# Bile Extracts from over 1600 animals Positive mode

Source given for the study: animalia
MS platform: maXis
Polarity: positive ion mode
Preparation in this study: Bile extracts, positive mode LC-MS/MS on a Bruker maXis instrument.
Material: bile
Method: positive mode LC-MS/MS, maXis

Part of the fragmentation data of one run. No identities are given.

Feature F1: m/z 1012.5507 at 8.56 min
Ion at 146.9828, int. 17
Ion at 184.0752, int. 31
Ion at 603.5258, int. 6
Ion at 625.5213, int. 12
Ion at 749.5101, int. 23
Ion at 750.5060, int. 7
Ion at 808.5812, int. 100
Ion at 809.5865, int. 42
Ion at 810.5843, int. 16
Ion at 876.6026, int. 6

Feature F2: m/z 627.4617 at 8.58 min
Ion at 184.0766, int. 11
Ion at 249.1503, int. 12
Ion at 289.1822, int. 25
Ion at 347.2150, int. 45
Ion at 348.2213, int. 15
Ion at 349.1577, int. 8
Ion at 349.2358, int. 28
Ion at 625.4062, int. 11
Ion at 625.4371, int. 10
Ion at 627.4543, int. 100

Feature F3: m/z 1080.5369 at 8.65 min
Ion at 184.0730, int. 25
Ion at 625.4934, int. 16
Ion at 749.4847, int. 22
Ion at 749.5166, int. 29
Ion at 750.5125, int. 19
Ion at 808.4671, int. 17
Ion at 808.5817, int. 100
Ion at 809.5062, int. 25
Ion at 809.5825, int. 70
Ion at 810.5973, int. 17

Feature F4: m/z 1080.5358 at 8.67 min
Ion at 146.9863, int. 17
Ion at 184.0767, int. 10
Ion at 625.5223, int. 12
Ion at 749.4601, int. 8
Ion at 749.5174, int. 20
Ion at 750.4865, int. 10
Ion at 808.5779, int. 100
Ion at 809.5762, int. 54
Ion at 810.5549, int. 11
Ion at 810.5908, int. 18

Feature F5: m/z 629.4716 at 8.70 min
Ion at 209.1158, int. 20
Ion at 235.1333, int. 5
Ion at 249.1431, int. 7
Ion at 347.2162, int. 29
Ion at 348.2253, int. 6
Ion at 349.2339, int. 44
Ion at 350.2364, int. 16
Ion at 497.2504, int. 6
Ion at 627.4556, int. 100
Ion at 629.4706, int. 46

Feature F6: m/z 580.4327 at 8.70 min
Ion at 172.0812, int. 4
Ion at 276.1954, int. 6
Ion at 282.2743, int. 3
Ion at 298.1807, int. 25
Ion at 299.1656, int. 4
Ion at 315.0833, int. 5
Ion at 497.3720, int. 3
Ion at 534.5179, int. 6
Ion at 564.4721, int. 5
Ion at 580.4304, int. 100

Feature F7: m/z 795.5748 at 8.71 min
Ion at 146.9837, int. 14
Ion at 184.0736, int. 100
Ion at 185.0793, int. 4
Ion at 625.5128, int. 6
Ion at 737.4669, int. 6
Ion at 738.4743, int. 4
Ion at 749.4997, int. 7
Ion at 750.5167, int. 4
Ion at 782.5621, int. 7
Ion at 786.6001, int. 9

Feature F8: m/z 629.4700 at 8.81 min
Ion at 209.1110, int. 5
Ion at 235.1284, int. 5
Ion at 331.2211, int. 5
Ion at 347.1955, int. 6
Ion at 347.2204, int. 7
Ion at 348.2190, int. 6
Ion at 349.2307, int. 24
Ion at 350.2287, int. 11
Ion at 627.4622, int. 7
Ion at 629.4710, int. 100

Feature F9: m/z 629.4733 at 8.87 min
Ion at 209.1110, int. 13
Ion at 249.1438, int. 9
Ion at 331.2228, int. 7
Ion at 347.2169, int. 37
Ion at 349.2288, int. 61
Ion at 373.2349, int. 6
Ion at 497.2584, int. 14
Ion at 626.4498, int. 12
Ion at 627.4540, int. 22
Ion at 629.4717, int. 100

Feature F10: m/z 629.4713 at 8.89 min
Ion at 249.1508, int. 9
Ion at 345.1942, int. 7
Ion at 347.1827, int. 6
Ion at 347.2173, int. 19
Ion at 348.2172, int. 11
Ion at 349.2320, int. 41
Ion at 373.2412, int. 7
Ion at 626.4282, int. 14
Ion at 627.4570, int. 21
Ion at 629.4741, int. 100

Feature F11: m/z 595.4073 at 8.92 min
Ion at 137.0318, int. 9
Ion at 252.8792, int. 6
Ion at 283.2628, int. 19
Ion at 297.0896, int. 16
Ion at 311.2891, int. 18
Ion at 312.3169, int. 31
Ion at 340.3555, int. 15
Ion at 563.3757, int. 100
Ion at 564.3224, int. 13
Ion at 564.3837, int. 51

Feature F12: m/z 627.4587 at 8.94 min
Ion at 209.1088, int. 2
Ion at 249.1289, int. 2
Ion at 249.1501, int. 2
Ion at 343.1934, int. 2
Ion at 347.2171, int. 14
Ion at 348.2290, int. 2
Ion at 349.2309, int. 10
Ion at 625.4460, int. 7
Ion at 625.5040, int. 2
Ion at 627.4588, int. 100
